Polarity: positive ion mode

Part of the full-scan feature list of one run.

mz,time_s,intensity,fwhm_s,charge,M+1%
1103.231,708,2.5e1,4,-,-
130.010,708,1.4e1,3,-,-
1103.210,709,2.8e1,6,-,-
1102.722,709,3.9e1,6,-,-
1102.968,709,3.2e1,4,-,-
313.260,710,2.4e1,14,-,-
1104.227,710,1.9e1,7,-,-
1102.226,710,1.4e1,4,-,-
253.043,712,2.8e1,6,-,-
113.022,712,1.8e1,11,-,-
184.986,714,3.2e1,16,-,-
141.967,714,4.3e1,5,-,-
115.972,715,2.2e1,9,-,-
130.967,715,2.0e1,9,-,-
115.970,715,2.6e1,26,-,-
433.209,717,2.9e1,4,-,-
137.966,717,1.4e1,4,-,-
128.953,718,1.9e1,5,-,-
143.963,719,3.9e1,17,-,-
356.144,720,3.1e1,8,-,-
130.974,720,1.9e1,6,-,-
112.523,720,1.6e1,7,-,-
139.991,722,4.9e1,44,-,-
672.368,722,3.3e1,4,-,-
356.138,722,2.9e1,4,-,-
677.325,723,6.7e1,7,-,-
331.273,723,5.2e1,6,-,-
186.967,723,2.9e1,3,-,-
379.284,723,2.6e1,4,-,-
708.264,723,2.1e1,4,-,-
520.308,723,1.4e1,6,-,-
673.372,724,1.6e1,3,-,-
357.250,724,6.8e1,8,-,-
113.968,724,3.6e1,10,-,-
128.955,724,2.3e1,5,-,-
440.338,725,2.8e1,6,-,-
145.954,725,1.7e1,8,-,-
241.881,726,2.1e1,5,-,-
456.278,727,6.6e1,7,-,-
140.997,727,2.7e1,12,-,-
